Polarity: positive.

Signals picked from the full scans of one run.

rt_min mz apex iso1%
11.78 143.958 2.5e1 -
11.80 141.986 2.3e1 -
11.81 498.340 2.8e1 -
11.82 524.278 2.2e1 -
11.85 336.265 3.6e1 -
11.85 504.270 2.1e1 -
11.86 490.257 3.4e1 -
11.87 115.965 2.3e1 -
11.87 1103.076 2.1e1 -
11.89 530.253 2.6e1 -
11.91 497.341 7.1e1 19
11.91 529.257 6.8e1 -
11.91 336.262 5.8e1 -
11.91 545.385 2.7e1 -
11.93 261.222 3.7e1 -
11.93 253.053 2.7e1 -
11.93 465.264 2.2e1 -
11.93 489.147 2.2e1 -
11.95 508.275 3.1e1 -
11.96 433.233 8.1e1 -
11.97 455.218 4.8e1 -
11.97 490.267 4.7e1 -
11.97 139.989 4.3e1 -
11.98 253.047 2.8e1 -
11.98 434.231 2.2e1 -
11.99 357.272 4.4e1 -
12.00 336.266 6.6e1 -
12.02 357.264 3.9e1 -
12.02 401.292 3.7e1 -
12.02 445.311 3.5e1 -
12.02 703.399 2.3e1 -
12.04 115.966 2.3e1 -
12.06 677.372 2.7e1 -
12.07 141.961 3.2e1 -
12.08 436.281 6.0e1 -
12.09 277.185 6.6e1 -
12.09 476.275 3.9e1 -
12.11 597.307 4.1e1 -
12.11 313.261 3.3e1 -
12.11 524.290 2.6e1 -
12.11 262.146 2.2e1 -
12.13 297.143 2.3e1 -
12.14 679.416 3.3e1 -
12.15 337.278 3.1e1 -
12.16 480.310 5.8e1 -
12.17 337.269 3.2e1 -
12.17 115.964 2.4e1 -
12.19 277.196 7.8e1 -
12.19 597.300 6.5e1 -
12.19 619.287 4.3e1 -
12.19 544.339 3.7e1 -
12.20 433.232 3.9e1 -
12.20 337.274 2.8e1 -
12.22 433.238 4.3e1 -
12.24 240.098 2.4e1 -
12.24 524.351 5.6e1 -
12.24 139.988 4.1e1 -
12.24 455.214 2.2e1 -
12.26 580.295 4.9e1 -
12.26 115.967 2.5e1 -
12.28 480.304 4.8e1 -
12.30 158.962 3.7e1 -
12.32 335.259 7.4e1 -
12.32 455.223 2.7e1 -
12.33 415.221 4.1e1 -
12.34 141.961 3.5e1 -
12.35 140.996 2.4e1 -
12.37 340.351 2.3e1 -
12.39 143.960 2.9e1 -
12.40 110.019 2.6e1 -
12.42 336.262 2.3e1 -
12.44 355.285 2.4e1 -
12.45 539.321 4.8e1 34
12.45 703.413 2.1e1 -
12.48 141.986 2.6e1 -
12.49 110.018 3.5e1 -
12.51 433.238 2.2e1 -
12.52 158.962 3.5e1 -
12.53 149.025 4.4e1 -
12.56 141.960 3.1e1 -
12.61 100.508 4.4e1 -
12.61 149.022 3.5e1 -
12.63 301.139 3.4e1 -
12.63 141.983 2.4e1 -
12.65 113.964 3.0e1 -
12.67 158.962 3.7e1 -
12.68 143.960 3.4e1 -
12.69 112.517 2.4e1 -
12.70 158.966 2.8e1 -
12.71 546.328 4.3e1 -
12.74 588.369 6.0e1 -
12.77 184.985 4.4e1 -
12.78 340.359 4.9e1 -
12.80 139.990 6.3e1 -
12.80 110.016 2.3e1 -
12.82 812.460 3.3e1 -
12.82 335.255 3.0e1 -
12.83 622.369 5.2e1 -
12.83 158.963 3.2e1 -
12.84 141.984 3.4e1 -
